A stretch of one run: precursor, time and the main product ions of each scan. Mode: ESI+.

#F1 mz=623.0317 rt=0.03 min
m/e	Int. [%]
289.942	17
393.969	17
413.975	17
415.975	20
475.994	18
477.988	54
540.008	100
541.005	17
558.016	62
623.033	94

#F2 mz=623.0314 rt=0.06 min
m/e	Int. [%]
393.970	23
413.976	19
415.973	18
455.986	27
475.995	27
477.988	53
540.005	100
541.008	13
558.012	26
623.034	92

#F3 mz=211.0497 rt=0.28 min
m/e	Int. [%]
95.041	4
141.039	7
167.029	5
168.040	100
169.040	13
182.052	9
183.059	14
196.028	18
197.033	6
211.050	16

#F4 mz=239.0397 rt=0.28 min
m/e	Int. [%]
153.030	17
168.047	14
179.029	27
180.037	100
181.040	18
193.043	32
194.050	20
195.057	94
196.060	14
226.034	12

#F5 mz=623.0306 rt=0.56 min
m/e	Int. [%]
351.961	13
393.969	18
413.971	17
455.985	22
475.996	20
477.991	49
540.006	100
541.007	18
558.017	41
623.031	100

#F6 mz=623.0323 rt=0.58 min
m/e	Int. [%]
289.942	11
351.960	13
393.972	19
413.976	16
455.984	16
475.991	39
477.990	31
540.006	100
558.018	34
623.032	79

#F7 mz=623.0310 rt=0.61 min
m/e	Int. [%]
331.955	14
393.974	21
415.973	18
455.989	22
475.993	20
477.987	46
540.007	88
541.018	11
558.017	29
623.032	100

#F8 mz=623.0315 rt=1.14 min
m/e	Int. [%]
351.955	13
353.952	14
393.974	20
415.973	23
455.987	21
475.995	15
477.989	36
540.005	74
558.013	31
623.032	100

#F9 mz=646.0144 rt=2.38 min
m/e	Int. [%]
217.052	10
292.855	9
328.199	9
426.972	8
456.884	10
464.020	10
470.206	10
551.985	12
590.946	9
644.016	100

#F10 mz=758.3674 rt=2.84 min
m/e	Int. [%]
131.083	23
169.095	31
262.104	35
297.158	21
430.195	100
431.194	43
456.221	24
457.168	21
497.266	30
758.367	71

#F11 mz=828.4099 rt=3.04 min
m/e	Int. [%]
242.151	13
341.211	22
345.236	12
355.172	11
486.895	11
488.198	100
489.200	36
490.206	12
587.272	13
828.406	34

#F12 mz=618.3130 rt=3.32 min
m/e	Int. [%]
136.076	14
199.107	38
227.102	100
249.156	23
331.954	14
342.165	41
393.975	21
477.991	31
540.009	36
558.017	14

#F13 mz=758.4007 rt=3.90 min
m/e	Int. [%]
148.062	20
171.110	29
203.102	69
204.103	18
249.108	19
344.181	41
588.300	53
588.364	21
644.016	21
758.411	100

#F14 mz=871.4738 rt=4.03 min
m/e	Int. [%]
213.082	16
229.121	20
298.143	27
316.148	45
429.232	21
443.250	74
726.386	19
736.389	22
754.397	16
871.475	100

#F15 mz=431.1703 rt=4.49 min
m/e	Int. [%]
120.084	13
195.091	44
221.038	10
226.072	11
235.087	25
235.129	10
239.082	100
240.084	39
338.097	11
417.071	10

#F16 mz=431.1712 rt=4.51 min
m/e	Int. [%]
180.067	11
195.091	72
216.139	54
217.142	12
235.089	35
239.081	100
240.082	13
328.105	15
352.108	11
417.072	17

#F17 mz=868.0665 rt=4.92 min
m/e	Int. [%]
102.008	13
173.104	13
223.091	14
247.046	100
248.046	22
323.001	15
358.111	15
567.064	14
588.170	14
644.008	53

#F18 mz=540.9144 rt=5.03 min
m/e	Int. [%]
153.001	18
210.068	36
352.949	75
353.949	28
354.945	90
355.959	25
379.032	100
381.031	69
538.911	19
540.917	35

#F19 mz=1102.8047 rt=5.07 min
m/e	Int. [%]
482.935	12
540.915	22
541.920	12
542.908	33
543.907	19
560.898	57
562.897	100
563.897	27
564.893	54
565.895	15

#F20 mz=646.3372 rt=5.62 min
m/e	Int. [%]
159.069	10
260.166	100
261.169	27
262.166	8
284.064	8
395.059	9
409.160	26
410.163	16
429.229	10
451.224	9

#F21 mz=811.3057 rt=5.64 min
m/e	Int. [%]
236.759	7
272.091	6
403.935	7
420.090	7
424.162	11
425.135	100
426.139	17
495.128	6
525.188	8
566.922	6

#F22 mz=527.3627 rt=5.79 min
m/e	Int. [%]
236.829	16
239.086	17
256.172	36
258.186	59
259.189	21
270.185	100
271.188	19
272.189	15
360.326	19
417.170	15

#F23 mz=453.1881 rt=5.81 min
m/e	Int. [%]
81.071	13
105.069	12
116.068	12
134.068	15
134.988	12
192.067	12
319.114	13
319.879	13
321.200	12
453.186	100

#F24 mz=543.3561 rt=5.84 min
m/e	Int. [%]
123.137	20
158.058	19
202.084	19
256.191	19
258.185	95
260.187	28
284.160	21
286.176	100
475.522	22
541.230	21

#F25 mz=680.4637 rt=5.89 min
m/e	Int. [%]
56.082	64
151.011	69
254.089	77
270.182	77
411.315	74
437.264	77
454.191	64
495.277	68
550.178	68
622.046	100

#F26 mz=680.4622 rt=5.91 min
m/e	Int. [%]
136.075	42
323.016	38
338.243	38
341.203	40
343.071	33
351.162	40
352.136	35
407.065	43
622.041	82
680.464	100

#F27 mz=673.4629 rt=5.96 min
m/e	Int. [%]
262.233	12
264.298	11
291.221	22
341.207	100
342.209	15
358.206	12
359.218	71
360.222	17
362.242	12
571.028	12

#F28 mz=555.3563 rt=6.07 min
m/e	Int. [%]
79.098	3
159.066	5
213.112	5
255.164	4
268.172	5
270.185	96
271.189	30
271.225	4
286.179	100
287.180	17

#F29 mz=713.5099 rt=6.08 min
m/e	Int. [%]
238.048	1
280.264	3
282.279	21
283.279	8
286.181	2
297.290	4
299.306	100
300.308	17
301.313	3
437.189	2

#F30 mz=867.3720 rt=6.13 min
m/e	Int. [%]
295.148	6
399.083	5
400.419	5
437.193	17
453.165	100
454.173	31
455.167	14
497.155	5
852.213	5
865.021	6

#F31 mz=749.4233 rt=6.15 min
m/e	Int. [%]
86.093	10
110.076	12
119.086	11
131.067	10
299.309	10
415.223	10
437.194	100
438.195	34
439.212	10
607.553	10

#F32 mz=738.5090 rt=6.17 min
m/e	Int. [%]
323.309	10
324.300	11
353.200	7
437.144	9
437.192	100
438.198	35
439.198	11
468.126	7
643.999	9
738.506	30

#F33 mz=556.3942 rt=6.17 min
m/e	Int. [%]
202.064	12
231.766	12
244.172	100
245.168	24
256.194	10
270.186	33
286.179	16
287.178	16
323.137	13
438.195	16

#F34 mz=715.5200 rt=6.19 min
m/e	Int. [%]
117.090	12
184.074	8
197.856	8
282.280	14
299.305	100
300.311	37
352.901	9
412.304	9
575.505	21
576.521	8

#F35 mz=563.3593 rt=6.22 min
m/e	Int. [%]
215.126	5
291.192	9
292.167	95
293.171	34
294.182	100
295.187	30
296.196	6
310.174	15
311.944	5
357.149	5

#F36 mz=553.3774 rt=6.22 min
m/e	Int. [%]
186.091	2
244.168	5
270.184	24
271.188	10
272.201	32
273.206	7
284.201	100
285.204	13
286.178	6
286.207	3

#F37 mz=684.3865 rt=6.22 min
m/e	Int. [%]
153.175	9
197.066	9
245.089	8
270.185	95
271.191	23
272.199	100
273.206	16
292.171	8
294.176	9
338.184	9

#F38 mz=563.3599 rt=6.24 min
m/e	Int. [%]
272.200	18
273.201	9
274.205	7
289.198	15
291.191	9
292.166	29
293.172	6
294.182	100
295.187	10
312.192	7

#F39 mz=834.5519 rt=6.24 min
m/e	Int. [%]
272.200	10
273.205	3
288.196	7
292.167	30
293.169	4
294.184	100
295.186	24
563.357	4
564.359	3
565.376	6

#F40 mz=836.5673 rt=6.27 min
m/e	Int. [%]
272.198	20
273.206	7
292.168	33
293.172	14
294.183	100
295.189	21
296.187	11
312.196	12
564.366	7
565.370	9

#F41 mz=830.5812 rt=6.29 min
m/e	Int. [%]
184.075	12
270.184	51
271.187	17
272.200	100
273.204	24
288.196	72
289.200	14
292.163	11
294.182	11
313.329	5

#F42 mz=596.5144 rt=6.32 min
m/e	Int. [%]
128.917	14
156.079	14
270.187	79
272.199	100
273.200	21
286.135	14
308.296	45
325.317	54
325.357	15
437.181	16

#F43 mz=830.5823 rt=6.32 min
m/e	Int. [%]
184.075	33
270.188	40
272.200	100
273.205	35
288.193	87
289.201	13
292.166	23
294.184	14
480.800	10
778.965	9

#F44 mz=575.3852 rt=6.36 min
m/e	Int. [%]
159.071	16
188.950	18
227.135	17
260.166	21
288.197	100
289.198	23
302.176	15
313.274	24
405.951	15
419.784	15

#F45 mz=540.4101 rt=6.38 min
m/e	Int. [%]
130.063	11
131.001	12
141.107	15
270.186	33
272.199	100
273.203	24
311.263	14
327.224	14
380.203	11
489.578	13

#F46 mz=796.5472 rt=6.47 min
m/e	Int. [%]
80.068	33
136.066	34
167.031	40
169.017	31
175.134	33
325.320	33
370.754	35
489.323	37
793.506	34
796.545	100

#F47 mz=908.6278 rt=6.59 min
m/e	Int. [%]
145.056	12
153.000	12
298.218	100
314.211	100
314.264	15
314.290	12
315.212	31
453.266	12
571.280	12
587.288	12

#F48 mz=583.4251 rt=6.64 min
m/e	Int. [%]
244.174	10
270.184	12
272.197	8
284.202	8
286.214	100
287.221	27
296.199	11
298.216	78
299.219	28
478.092	7

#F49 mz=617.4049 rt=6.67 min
m/e	Int. [%]
125.015	22
172.075	21
229.056	23
315.223	20
319.223	55
320.198	100
321.235	21
331.969	23
518.137	22
540.012	41

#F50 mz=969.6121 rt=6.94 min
m/e	Int. [%]
187.110	4
209.118	4
319.225	5
339.302	5
371.173	5
587.211	5
673.377	100
674.379	47
675.377	11
676.420	9

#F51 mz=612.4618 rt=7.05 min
m/e	Int. [%]
185.111	5
298.216	8
300.232	51
301.234	14
312.231	8
316.226	100
317.229	17
318.230	5
319.225	74
320.224	14

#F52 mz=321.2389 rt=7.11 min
m/e	Int. [%]
159.065	100
172.076	70
186.094	40
198.092	50
199.096	87
207.057	39
210.088	42
211.102	60
227.087	41
261.134	41

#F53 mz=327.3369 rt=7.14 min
m/e	Int. [%]
159.068	85
172.075	36
173.075	34
183.070	26
185.082	25
198.091	26
199.097	31
200.108	38
288.196	100
325.239	30

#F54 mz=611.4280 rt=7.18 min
m/e	Int. [%]
139.081	3
193.815	3
227.200	3
272.199	4
300.232	4
316.227	11
317.208	100
318.211	18
396.174	4
493.453	4

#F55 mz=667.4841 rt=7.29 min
m/e	Int. [%]
80.945	11
86.112	12
231.176	11
239.104	11
326.246	100
327.253	19
341.233	10
342.243	92
344.249	13
392.334	10

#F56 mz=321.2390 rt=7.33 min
m/e	Int. [%]
143.090	14
159.068	43
168.080	13
172.075	66
183.069	29
184.076	100
185.082	27
196.073	20
198.091	73
210.092	16

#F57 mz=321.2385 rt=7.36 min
m/e	Int. [%]
159.067	38
160.075	13
172.077	70
173.082	28
183.066	15
184.076	100
185.084	28
186.090	21
198.093	68
199.099	12

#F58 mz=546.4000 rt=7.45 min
m/e	Int. [%]
165.089	25
199.024	14
200.035	14
205.128	16
233.111	14
308.765	16
341.163	14
379.172	100
380.174	35
425.924	16

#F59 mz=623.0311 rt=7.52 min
m/e	Int. [%]
319.223	51
393.975	23
415.973	15
455.987	20
457.991	15
475.990	36
477.989	25
540.004	100
558.016	34
623.032	87

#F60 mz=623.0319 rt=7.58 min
m/e	Int. [%]
319.224	36
320.228	31
393.971	38
413.979	26
455.993	35
475.991	24
477.988	48
540.011	100
558.012	31
623.033	77

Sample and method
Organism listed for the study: Homo sapiens
Mass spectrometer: maXis
Preparation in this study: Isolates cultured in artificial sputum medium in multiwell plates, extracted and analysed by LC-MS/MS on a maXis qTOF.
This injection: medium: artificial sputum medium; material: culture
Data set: CF Strains ASM Media
Tags: Cystic Fibrosis, isolates, pathogen
